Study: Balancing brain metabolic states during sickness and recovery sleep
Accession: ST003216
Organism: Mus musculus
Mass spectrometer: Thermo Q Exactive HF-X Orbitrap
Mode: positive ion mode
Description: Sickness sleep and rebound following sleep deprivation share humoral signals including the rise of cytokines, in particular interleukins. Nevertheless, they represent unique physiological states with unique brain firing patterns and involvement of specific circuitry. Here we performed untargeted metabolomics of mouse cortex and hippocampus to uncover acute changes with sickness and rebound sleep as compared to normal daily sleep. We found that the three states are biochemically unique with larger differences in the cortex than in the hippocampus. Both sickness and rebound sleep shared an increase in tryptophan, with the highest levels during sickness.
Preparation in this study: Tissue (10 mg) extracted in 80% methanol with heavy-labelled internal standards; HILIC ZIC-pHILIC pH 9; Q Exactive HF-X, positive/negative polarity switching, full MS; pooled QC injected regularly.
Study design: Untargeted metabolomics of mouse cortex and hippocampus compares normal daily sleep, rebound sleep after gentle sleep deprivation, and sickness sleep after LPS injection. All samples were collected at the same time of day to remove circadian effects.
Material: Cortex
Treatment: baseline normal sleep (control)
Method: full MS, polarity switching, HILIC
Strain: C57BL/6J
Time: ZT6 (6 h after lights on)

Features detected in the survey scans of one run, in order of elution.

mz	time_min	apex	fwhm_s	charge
360.0602	9.56	3.6e5	8	-
420.1621	9.56	3.5e5	11	-
114.0661	9.58	4.2e6	9	-
97.0284	9.58	3.2e6	9	1
125.0709	9.58	1.9e6	67	-
649.0783	9.58	1.9e6	7	1
205.0817	9.58	1.7e6	10	-
190.1072	9.58	1.4e6	109	-
342.0692	9.58	1.1e6	8	-
212.1006	9.58	6.8e5	16	-
263.0870	9.58	6.1e5	8	-
345.0712	9.58	6.1e5	16	-
264.0393	9.58	4.5e5	8	-
671.0600	9.58	4.3e5	7	-
511.0957	9.58	3.2e5	9	-
813.1491	9.58	2.9e5	6	-
245.0607	9.60	6.2e6	8	-
347.0244	9.60	1.3e6	9	-
112.0504	9.60	1.1e6	10	-
245.5623	9.60	9.1e5	9	-
360.1493	9.60	6.4e5	15	-
403.0198	9.60	3.4e5	9	-
508.1082	9.60	2.9e5	6	-
336.1395	9.62	1.8e6	9	1
193.1335	9.62	3.7e5	85	-
358.1213	9.62	2.9e5	6	-
218.1133	9.63	1.2e6	9	-
156.0922	9.63	5.3e5	7	-
234.0768	9.63	4.6e5	19	-
884.1133	9.63	3.3e5	4	-
149.0233	9.65	6.2e6	13	-
121.0683	9.65	4.2e6	4	-
114.0661	9.65	4.2e6	28	-
582.0601	9.65	9.3e5	8	-
212.1201	9.65	6.5e5	12	-
186.0778	9.65	4.7e5	8	-
187.0711	9.65	3.1e5	10	-
89.0790	9.65	3.0e5	84	-
495.0404	9.65	2.9e5	4	-
224.1027	9.67	2.3e6	9	1
118.0791	9.67	2.2e6	35	-
112.5550	9.67	1.6e6	9	-
111.0745	9.67	1.2e6	9	-
93.0447	9.67	4.5e5	9	-
263.1111	9.67	3.0e5	8	-
223.1187	9.69	5.0e6	9	1
171.0051	9.69	2.9e6	8	-
191.0660	9.69	1.9e6	8	-
255.0641	9.69	1.5e6	9	1
188.0316	9.69	1.2e6	8	-
151.0753	9.69	1.1e6	13	-
242.1264	9.69	1.1e6	8	-
260.0526	9.69	8.3e5	8	-
95.0603	9.69	8.1e5	9	-
157.0738	9.69	7.6e5	10	-
121.5700	9.69	4.9e5	9	-
176.0663	9.69	4.7e5	9	-
248.9822	9.69	4.2e5	6	-
179.1291	9.69	3.9e5	7	-
192.9872	9.69	3.8e5	8	-
452.2164	9.69	3.5e5	6	-
214.0906	9.71	4.1e6	21	-
122.0811	9.71	3.3e6	21	1
138.0548	9.71	2.5e6	6	-
262.1029	9.71	1.5e6	11	-
210.1335	9.71	8.4e5	207	-
270.1001	9.71	6.1e5	9	-
848.2097	9.71	6.0e5	7	-
126.0548	9.71	5.6e5	12	-
156.0796	9.71	5.0e5	10	-
195.0878	9.71	4.7e5	87	-
212.1027	9.71	3.8e5	13	-
112.0868	9.71	3.1e5	11	-
147.0795	9.71	3.1e5	18	-
212.0890	9.73	6.9e5	20	-
630.0698	9.73	6.7e5	8	-
625.1142	9.73	6.3e5	8	1
168.1017	9.73	5.6e5	17	-
148.0967	9.73	4.2e5	61	-
158.0810	9.73	4.1e5	18	-
156.0736	9.73	3.5e5	8	-
156.9905	9.73	2.9e5	19	-
608.0879	9.75	5.5e6	8	1
277.1390	9.75	4.5e6	9	1
204.0865	9.75	3.4e6	9	1
186.0758	9.75	1.6e6	9	1
102.1277	9.75	1.4e6	46	-
144.0655	9.75	1.2e6	10	-
405.0088	9.75	5.7e5	8	-
96.0443	9.75	5.1e5	7	-
234.0248	9.75	4.7e5	6	-
819.1234	9.75	4.2e5	7	-
168.0654	9.75	3.4e5	11	-
136.0617	9.77	3.4e6	11	-
249.0450	9.77	2.1e6	8	-
423.0782	9.77	1.3e6	7	-
290.0199	9.77	9.7e5	7	-
239.0313	9.77	7.9e5	8	-
423.1303	9.77	5.6e5	7	-
616.0444	9.77	3.6e5	6	-
131.0338	9.77	3.1e5	11	-
639.0716	9.78	2.0e6	6	1
241.0487	9.78	8.9e5	9	-
148.0715	9.78	6.8e5	9	-
213.0399	9.78	3.2e5	8	-
428.0164	9.78	2.9e5	9	-
194.0844	9.80	5.7e6	11	-
384.1494	9.80	1.7e6	9	1
215.1024	9.80	1.2e6	8	-
324.0586	9.80	1.1e6	9	1
615.1538	9.80	1.1e6	8	1
282.1179	9.80	8.1e5	12	-
120.0654	9.80	6.7e5	37	-
560.0894	9.80	5.9e5	6	-
198.0759	9.80	3.9e5	10	-
131.1179	9.80	3.1e5	59	-
136.0618	9.82	4.6e6	28	-
855.0650	9.82	3.4e6	7	1
124.0869	9.82	3.3e6	59	-
450.0179	9.82	1.4e6	8	1
506.0134	9.82	1.0e6	8	-
212.0892	9.82	8.6e5	19	-
212.1187	9.82	5.9e5	6	-
639.1233	9.82	4.8e5	12	-
184.0925	9.82	4.2e5	6	-
603.9997	9.82	3.7e5	8	-
169.1222	9.82	3.4e5	18	-
776.0826	9.84	2.1e6	6	1
175.0825	9.84	1.5e6	9	-
235.0922	9.84	1.1e6	11	-
353.0617	9.84	9.8e5	4	-
107.0074	9.84	7.7e5	9	-
697.1004	9.84	7.3e5	6	-
107.0086	9.84	5.8e5	9	-
184.0693	9.84	3.5e5	8	-
611.0113	9.86	4.1e5	6	-
127.0753	9.86	3.4e5	109	-
371.0358	9.86	3.2e5	9	-
132.1018	9.88	2.1e6	55	-
250.0932	9.88	1.7e6	7	1
213.0947	9.88	5.6e5	73	-
138.0491	9.88	4.9e5	9	-
142.0397	9.88	4.8e5	6	-
184.0938	9.88	4.7e5	9	-
142.0304	9.88	4.1e5	10	-
168.0688	9.88	2.9e5	55	-
710.0739	9.90	1.8e6	6	1
631.0918	9.90	1.2e6	6	-
220.0035	9.90	1.1e6	8	-
298.0965	9.90	7.9e5	8	-
343.0116	9.90	7.4e5	6	-
271.1051	9.90	6.7e5	9	-
851.0928	9.90	6.5e5	6	-
466.0201	9.90	5.6e5	4	-
186.0777	9.90	3.6e5	8	-
142.0212	9.90	2.9e5	9	-
353.1136	9.92	1.3e6	8	-
278.1244	9.92	8.0e5	8	-
212.1010	9.92	7.6e5	43	-
305.0270	9.92	6.0e5	10	-
180.0866	9.92	5.4e5	9	-
215.0941	9.92	3.0e5	35	-
148.0604	9.93	3.6e6	7	-
143.0296	9.93	2.3e6	10	-
565.0831	9.93	1.9e6	6	1
212.0898	9.93	7.1e5	33	-
207.1240	9.93	6.1e5	50	-
212.0710	9.93	5.3e5	10	-
706.1020	9.93	5.2e5	4	-
663.0595	9.93	4.3e5	6	-
804.0786	9.93	3.3e5	4	-
247.1286	9.95	1.9e6	7	1
589.0286	9.95	7.9e5	6	-
221.0767	9.95	4.9e5	17	-
459.0088	9.95	4.8e5	9	-
687.0054	9.95	4.2e5	4	-
600.0280	9.95	3.1e5	7	-
448.0095	9.95	3.0e5	6	-
128.1069	9.97	3.4e6	117	-
545.9864	9.97	1.9e6	7	-
88.1120	9.97	1.1e6	109	-
164.0082	9.97	8.2e5	22	-
643.9632	9.97	3.1e5	4	-
502.9442	9.99	2.9e6	7	1
140.0107	10.01	3.0e6	3	-
317.9899	10.01	1.2e6	15	-
248.0875	10.01	4.3e5	12	-
240.0030	10.01	4.1e5	7	-
465.0776	10.03	6.9e5	9	-
459.9020	10.05	5.0e6	10	1
116.0106	10.05	1.7e6	10	-
335.0732	10.05	1.6e6	9	1
294.9374	10.05	3.1e5	9	-
679.8009	10.05	2.9e5	8	-
140.0107	10.06	4.4e6	7	-
338.0758	10.06	3.7e6	7	1
97.0284	10.06	1.6e6	9	-
81.0334	10.06	1.4e6	8	-
181.0705	10.06	5.1e5	10	-
514.8366	10.06	4.4e5	9	-
